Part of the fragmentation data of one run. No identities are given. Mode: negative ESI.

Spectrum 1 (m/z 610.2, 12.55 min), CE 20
over 30%: [564.5]
10 to 30%: [352.1	398.0	549.9	569.9	590.0	610.0]
up to 10%: [298.3	303.9	320.0	325.3	326.5	331.8	340.1	354.0	378.0	402.0	403.0	403.9	461.9	492.0	610.5]

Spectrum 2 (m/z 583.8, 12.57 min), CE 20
over 30%: [537.4	543.9	583.9]
10 to 30%: [316.0	355.9	357.1	360.0	372.0	376.0	389.9	394.1	399.9	411.1	420.0	439.9	458.0	459.9	483.9	503.9	524.0	563.9	583.4]

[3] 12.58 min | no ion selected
over 30%: [744.9	767.0]
10 to 30%: [672.9	702.9	717.7	728.9	737.7	775.2	791.2	794.4]
up to 10%: [462.0	490.0	566.0	612.1	638.0	688.0	832.8	848.3	983.6]

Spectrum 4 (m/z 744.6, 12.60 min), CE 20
over 30%: [281.2	283.2	480.2	744.4]
10 to 30%: [282.2]
up to 10%: [309.3]

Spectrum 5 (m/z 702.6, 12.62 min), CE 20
over 30%: [255.2	464.2	702.4]
10 to 30%: [255.4	281.2	282.2	283.2	403.2	419.2	437.2	438.2	446.2]
up to 10%: [257.5	282.9	377.2	433.0	436.2	438.5	463.3	477.0	622.9	703.0]

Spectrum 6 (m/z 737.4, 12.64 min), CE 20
over 30%: [303.4	343.4	345.1	401.9	407.0	410.9	419.0	430.9	433.1	448.9	451.0	468.9	472.9	529.0	572.9	588.8	596.9	616.9	687.4	691.7	697.0	737.5]

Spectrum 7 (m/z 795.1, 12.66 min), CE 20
over 30%: [313.4	331.2	332.3	334.3	794.9]
10 to 30%: [303.2	311.3	329.3	333.3	451.0	466.2	467.1	471.0	500.9	522.9	531.0	566.9	570.9	590.9	714.9	735.0	795.4]

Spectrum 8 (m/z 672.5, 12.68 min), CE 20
over 30%: [253.2	329.0	375.0	418.3	436.2	488.9	552.9	652.9	672.4	672.9]
10 to 30%: [227.3	399.0	400.9	404.9	445.9	462.2	466.9	468.9	493.0	508.9	572.9	612.9]

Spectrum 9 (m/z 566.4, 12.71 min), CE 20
over 30%: [358.9	362.1	367.0	403.0	422.9	566.0	566.4]
10 to 30%: [255.1	354.0	377.0	379.0	383.0	391.1	396.0	402.0	430.9	442.9	486.9	505.9	506.9	526.9	546.9]

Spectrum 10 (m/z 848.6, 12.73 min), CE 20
over 30%: [333.3	378.9	392.9	447.0	494.9	516.9	525.0	561.0	584.9	604.8	606.8	628.9	640.9	644.9	660.9	684.9	720.8	722.9	742.5	748.9	808.9	848.9]

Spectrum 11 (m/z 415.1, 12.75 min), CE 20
over 30%: [315.0	335.0	355.0	375.0	394.9	414.9]
10 to 30%: [291.0	307.0	311.0	351.1]
up to 10%: [227.0	230.9	239.1	271.0	285.0	309.0	317.1	319.0	326.9	328.9	331.0	347.0]

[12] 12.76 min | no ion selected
over 30%: [745.1]
10 to 30%: [729.0	766.8	795.1]
up to 10%: [702.3	718.9	805.6	855.7]

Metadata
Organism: Mus musculus
Instrument: ABI Sciex 5500 QTrap
Study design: Lipidomics of mouse embryonic lenses at E18.5 comparing Gpx4 knockout with wild type to test how GPX4 loss affects phospholipids and oxidized phospholipids. Four pooled lens samples per genotype were each acquired with three scan types.
Preparation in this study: Lens homogenized in PBS, chloroform/methanol extraction with NaCl phase separation, dried organic phase reconstituted in chloroform/methanol; reversed-phase C18 LC, negative mode on ABI Sciex 5500 QTrap (EMS with IDA, precursor scans).
Method: precursor scan 283, negative mode, C18
Material: embryonic eye lens
Time: embryonic day 18.5
Genotype: Gpx4 knockout
Project: Deficiency in glutathione peroxidase 4 (GPX4) results in abnormal lens development and newborn cataract
Repository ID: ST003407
